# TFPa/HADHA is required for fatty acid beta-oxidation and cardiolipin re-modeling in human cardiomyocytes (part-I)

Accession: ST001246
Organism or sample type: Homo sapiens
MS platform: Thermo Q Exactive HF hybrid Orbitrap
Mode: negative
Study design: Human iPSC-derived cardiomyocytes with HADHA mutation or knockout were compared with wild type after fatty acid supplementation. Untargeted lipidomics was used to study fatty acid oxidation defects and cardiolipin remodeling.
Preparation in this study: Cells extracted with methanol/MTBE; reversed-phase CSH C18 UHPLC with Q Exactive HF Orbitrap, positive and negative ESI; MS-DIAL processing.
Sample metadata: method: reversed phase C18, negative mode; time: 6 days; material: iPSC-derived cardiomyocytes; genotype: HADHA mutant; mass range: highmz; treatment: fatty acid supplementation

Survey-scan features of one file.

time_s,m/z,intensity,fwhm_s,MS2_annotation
354,1456.098,5.2e5,6,
354,1535.191,4.7e5,3,
354,1588.168,4.7e5,3,
354,1496.106,3.7e5,5,
354,1554.121,3.1e5,3,
354,1507.115,2.6e5,4,
354,1500.076,2.4e5,5,
354,1550.088,1.6e5,3,
355,1485.175,6.3e5,3,
355,1538.151,5.4e5,3,
355,1353.862,2.2e5,4,
355,1606.171,1.7e5,3,
355,1572.136,1.6e5,3,
355,1629.253,1.6e5,3,
355,1301.087,1.5e5,2,
356,1553.202,2.1e5,3,
356,1554.210,1.9e5,3,
357,1579.237,2.3e5,3,
357,1632.212,1.7e5,2,
357,1488.137,6.0e5,4,
357,1512.133,2.9e5,4,
358,1490.146,3.0e5,4,
358,1568.187,3.0e5,3,
359,1585.189,1.7e5,8,
359,1608.217,6.7e5,3,
359,1514.152,5.8e5,4,
359,1594.203,3.9e5,3,
359,1540.164,2.6e5,3,
360,1530.148,2.7e5,2,
360,1657.285,1.8e5,4,
361,1496.107,1.8e5,5,
362,1579.217,1.9e5,3,
362,1556.164,4.8e6,4,
362,1538.117,2.5e6,3,
362,1634.231,1.8e6,4,
362,1319.098,7.8e5,3,
362,1620.216,7.6e5,5,
362,1564.131,5.4e5,3,
363,1638.154,2.0e5,3,
364,1582.178,8.0e5,6,
364,1660.246,2.9e5,4,
364,1561.096,1.6e5,5,
365,1488.101,7.8e5,2,
366,1510.077,1.7e5,3,
367,1438.086,5.5e5,2,
367,1460.067,2.1e5,2,
368,1472.107,6.6e5,3,
368,1284.083,2.9e5,2,
368,1494.086,2.3e5,2,
368,1540.166,2.1e5,7,
368,1486.082,1.9e5,3,
368,1464.102,5.2e5,3,
369,1566.186,2.2e5,5,
369,1542.182,1.7e5,4,
369,1528.112,2.5e5,6,
369,1523.120,2.4e5,4,
370,1520.102,6.5e5,5,
370,1498.122,5.3e6,4,
370,1506.126,1.8e6,3,
370,1512.098,5.4e5,5,
370,1490.117,4.2e6,4,
370,1310.098,2.6e6,3,
370,1318.103,2.3e6,2,
371,1336.108,1.8e5,3,
372,1344.118,1.9e5,3,
373,1335.852,2.5e6,5,
373,1524.137,1.5e6,3,
373,1395.873,1.3e6,5,
373,1516.130,7.1e5,4,
373,1532.144,6.6e5,3,
373,1381.857,4.3e5,5,
373,1398.852,2.3e5,4,
373,1538.113,1.5e5,3,
373,1309.837,1.5e6,4,
373,1369.857,7.2e5,4,
373,1371.827,6.9e5,3,
373,1546.118,3.8e5,3,
373,1550.150,3.0e5,4,
373,1356.845,2.0e5,3,
373,1554.124,1.6e5,3,
374,1345.813,5.3e5,3,
374,1355.842,2.6e5,3,
374,1559.164,3.4e5,4,
378,1581.141,2.7e5,3,
379,1558.157,7.7e5,3,
379,1550.157,2.9e5,4,
379,1580.139,2.8e5,3,
379,1582.147,1.7e5,4,
380,1532.143,2.0e6,3,
380,1554.123,6.6e5,4,
380,1524.142,3.4e5,4,
380,1506.128,1.3e6,3,
380,1530.116,2.6e5,4,
381,1528.106,4.8e5,4,
381,1500.177,3.6e5,3,
381,1526.181,2.4e5,5,
381,1343.135,2.5e5,2,
382,1317.120,6.8e5,2,
382,1592.202,2.4e5,2,
382,1886.338,1.5e5,3,
385,1267.105,2.3e5,3,
386,1293.120,1.5e5,3,
386,1406.097,1.5e5,3,
387,1432.113,5.5e5,3,
387,1454.094,3.3e5,3,
388,1510.157,1.8e5,4,
388,1458.128,1.8e6,3,C82H159N2O14P2-
388,1480.109,8.8e5,3,
388,1484.141,3.3e5,4,
388,1506.124,1.5e5,4,
390,1548.135,5.8e5,3,
390,1526.154,1.5e6,3,
390,1552.165,2.2e5,3,
390,1594.178,5.2e5,3,
390,1616.161,2.3e5,3,
391,1557.248,1.9e5,5,
391,1624.254,2.1e5,3,
392,1541.237,1.2e6,3,
392,1556.246,1.7e5,4,
392,1625.263,1.7e5,3,
392,1691.265,1.7e5,2,
392,1609.263,1.6e6,3,
392,1517.237,2.2e5,4,
393,1684.368,1.9e6,4,
393,1670.352,9.9e5,4,
393,1752.355,2.5e5,5,
393,1766.371,2.1e5,4,
393,1583.249,1.9e5,3,
394,1659.356,1.2e6,4,
394,1569.259,2.1e5,5,
395,1658.353,1.1e6,4,
395,1644.338,6.0e5,4,
395,1660.356,7.3e5,4,
395,1567.252,3.7e5,6,
395,1632.338,3.1e5,3,
395,1726.341,1.9e5,4,
395,1740.354,1.6e5,4,
396,1635.317,2.0e5,5,
396,1618.323,1.7e5,3,
407,1576.166,1.6e5,3,
408,1554.186,2.5e5,3,
408,1565.198,2.1e5,2,
408,1595.281,1.6e5,4,
409,1363.883,1.6e5,4,
409,1590.267,6.3e5,3,
409,1562.191,1.5e6,3,
409,1584.171,8.6e5,4,
409,1374.165,2.2e5,3,
410,1565.248,3.0e5,2,
410,1217.137,2.0e5,4,
410,1400.865,1.9e5,4,
410,1337.869,1.6e6,4,
410,1397.891,7.8e5,4,
410,1373.845,5.6e5,4,
410,1383.874,3.3e5,4,
412,1419.873,1.6e5,4,
423,1239.282,4.2e5,4,
423,1264.301,3.5e5,3,
423,1248.312,3.1e5,3,
423,1237.283,2.9e5,3,
423,1250.311,2.5e5,3,
424,1249.311,3.3e5,3,
424,1247.312,2.6e5,3,
424,1251.309,1.6e5,3,
434,1688.402,4.0e5,3,
434,1674.386,2.5e5,3,
450,1321.330,2.6e5,3,
450,1311.301,2.3e5,4,
451,1313.300,3.7e5,4,
451,1338.320,3.6e5,4,
451,1312.302,2.8e5,4,
475,1385.321,3.3e5,3,
475,1395.350,1.7e5,3,
476,1412.340,4.8e5,3,
476,1369.920,4.9e5,5,
476,1391.901,1.8e5,5,
479,1467.931,3.2e5,7,
480,1468.935,2.9e5,6,
481,1499.915,1.8e5,3,
481,1417.916,1.7e6,5,
481,1475.876,1.6e5,4,
482,1395.934,5.7e6,5,
483,1519.965,4.8e5,2,
483,1502.893,4.0e5,5,
483,1501.890,4.3e5,4,
483,1496.960,2.8e5,5,
484,1459.900,1.8e5,4,
484,1504.884,1.8e5,4,
485,1421.949,4.6e7,4,
485,1443.930,8.7e6,4,
485,1471.957,7.4e6,10,
485,1497.979,2.3e6,4,
485,1493.946,1.4e6,4,
485,1525.934,8.5e5,4,
485,1520.935,3.9e5,3,
485,1528.911,3.9e5,5,
485,1421.742,3.2e5,4,
485,1511.918,3.2e5,4,
485,1422.157,3.1e5,4,
485,1465.912,3.0e5,4,
